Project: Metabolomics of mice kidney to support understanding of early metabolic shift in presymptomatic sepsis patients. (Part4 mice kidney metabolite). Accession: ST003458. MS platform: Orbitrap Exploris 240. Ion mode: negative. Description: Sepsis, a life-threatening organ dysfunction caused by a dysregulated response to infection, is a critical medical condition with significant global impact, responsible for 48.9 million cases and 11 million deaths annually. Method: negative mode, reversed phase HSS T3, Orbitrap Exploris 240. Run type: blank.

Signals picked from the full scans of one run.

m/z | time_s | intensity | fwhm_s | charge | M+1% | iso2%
171.932 | 638 | 4.0e4 | 10 | - | - | -
203.074 | 638 | 3.4e4 | 37 | - | - | -
336.879 | 638 | 2.8e4 | 14 | - | - | -
83.952 | 638 | 2.8e4 | 7 | - | - | -
210.916 | 638 | 2.7e4 | 9 | - | - | -
228.898 | 638 | 2.6e4 | 5 | - | - | -
369.877 | 638 | 2.5e4 | 6 | - | - | -
426.103 | 639 | 5.6e4 | 7 | - | - | -
306.925 | 639 | 2.5e4 | 6 | - | - | -
464.803 | 640 | 3.6e4 | 18 | - | - | -
624.707 | 640 | 3.0e4 | 12 | - | - | -
278.889 | 640 | 2.7e4 | 8 | - | - | -
428.100 | 640 | 2.7e4 | 4 | - | - | -
223.901 | 640 | 1.2e5 | 14 | - | - | -
302.874 | 640 | 4.8e4 | 37 | - | - | -
630.765 | 640 | 3.2e4 | 8 | - | - | -
159.947 | 640 | 3.1e4 | 15 | - | - | -
115.903 | 641 | 4.2e4 | 18 | - | - | -
176.949 | 641 | 4.1e4 | 31 | - | - | -
170.833 | 641 | 3.1e4 | 10 | - | - | -
756.740 | 641 | 2.9e4 | 5 | - | - | -
316.801 | 642 | 5.1e4 | 134 | - | - | -
216.883 | 642 | 4.0e4 | 43 | - | - | -
84.991 | 642 | 3.2e4 | 21 | - | - | -
195.855 | 642 | 2.9e4 | 16 | - | - | -
728.811 | 642 | 2.7e4 | 5 | - | - | -
462.878 | 642 | 8.6e4 | 7 | - | - | -
513.311 | 642 | 7.9e4 | 5 | - | - | -
151.884 | 642 | 5.0e4 | 24 | - | - | -
178.904 | 642 | 3.1e4 | 9 | - | - | -
669.749 | 642 | 2.6e4 | 9 | - | - | -
644.850 | 643 | 4.0e4 | 30 | - | - | -
210.867 | 643 | 3.4e4 | 30 | - | - | -
155.897 | 643 | 3.1e4 | 5 | - | - | -
344.864 | 643 | 3.1e4 | 12 | - | - | -
221.842 | 643 | 2.7e4 | 4 | - | - | -
128.871 | 643 | 2.7e4 | 7 | - | - | -
507.876 | 644 | 3.5e4 | 7 | - | - | -
619.767 | 644 | 3.4e4 | 14 | - | - | -
591.762 | 644 | 2.8e4 | 5 | - | - | -
154.974 | 644 | 2.4e4 | 8 | - | - | -
218.868 | 644 | 3.6e4 | 20 | - | - | -
233.890 | 644 | 3.5e4 | 9 | - | - | -
250.884 | 644 | 3.1e4 | 16 | - | - | -
199.887 | 644 | 3.1e4 | 10 | - | - | -
274.960 | 644 | 2.9e4 | 13 | - | - | -
455.786 | 644 | 2.7e4 | 5 | - | - | -
289.895 | 645 | 3.9e4 | 40 | - | - | -
293.179 | 645 | 3.1e4 | 10 | - | - | -
507.835 | 645 | 3.0e4 | 4 | - | - | -
556.720 | 645 | 3.0e4 | 11 | - | - | -
557.871 | 646 | 4.4e4 | 62 | - | - | -
101.981 | 646 | 3.1e4 | 16 | - | - | -
778.712 | 646 | 3.0e4 | 5 | - | - | -
238.859 | 646 | 3.0e4 | 8 | - | - | -
173.876 | 646 | 2.9e4 | 10 | - | - | -
610.810 | 646 | 4.8e4 | 107 | - | - | -
673.742 | 646 | 4.3e4 | 94 | - | - | -
672.780 | 646 | 3.6e4 | 16 | - | - | -
678.797 | 646 | 2.9e4 | 8 | - | - | -
306.860 | 646 | 2.7e4 | 7 | - | - | -
321.210 | 647 | 7.3e4 | 4 | - | - | -
131.935 | 647 | 3.8e4 | 11 | - | - | -
579.813 | 648 | 3.5e4 | 9 | - | - | -
398.887 | 648 | 3.9e4 | 76 | - | - | -
384.874 | 648 | 3.0e4 | 5 | - | - | -
261.881 | 648 | 2.9e4 | 5 | - | - | -
116.921 | 648 | 2.9e4 | 5 | - | - | -
426.103 | 648 | 2.5e4 | 8 | - | - | -
557.337 | 649 | 5.2e4 | 4 | - | - | -
232.840 | 649 | 3.1e4 | 14 | - | - | -
493.819 | 649 | 3.0e4 | 5 | - | - | -
522.776 | 649 | 2.9e4 | 17 | - | - | -
212.921 | 649 | 5.3e4 | 38 | - | - | -
328.890 | 649 | 3.4e4 | 31 | - | - | -
218.952 | 649 | 3.2e4 | 12 | - | - | -
561.865 | 649 | 3.2e4 | 3 | - | - | -
256.921 | 649 | 3.1e4 | 7 | - | - | -
244.884 | 649 | 3.1e4 | 4 | - | - | -
160.893 | 649 | 3.1e4 | 37 | - | - | -
553.876 | 649 | 3.1e4 | 5 | - | - | -
217.872 | 649 | 2.8e4 | 5 | - | - | -
202.929 | 649 | 2.8e4 | 3 | - | - | -
191.937 | 649 | 2.6e4 | 7 | - | - | -
622.707 | 650 | 5.1e4 | 34 | - | - | -
147.942 | 650 | 2.8e4 | 16 | - | - | -
228.897 | 650 | 2.6e4 | 5 | - | - | -
135.895 | 651 | 3.6e4 | 16 | - | - | -
793.691 | 651 | 3.3e4 | 12 | - | - | -
525.771 | 651 | 3.3e4 | 5 | - | - | -
148.939 | 651 | 2.9e4 | 5 | - | - | -
210.916 | 651 | 2.8e4 | 9 | - | - | -
237.959 | 651 | 2.7e4 | 9 | - | - | -
147.935 | 651 | 2.6e4 | 7 | - | - | -
197.808 | 651 | 4.0e4 | 41 | - | - | -
306.908 | 651 | 3.8e4 | 16 | - | - | -
520.911 | 651 | 3.7e4 | 22 | - | - | -
594.838 | 651 | 3.5e4 | 13 | - | - | -
591.763 | 651 | 2.7e4 | 3 | - | - | -
187.889 | 651 | 2.6e4 | 7 | - | - | -
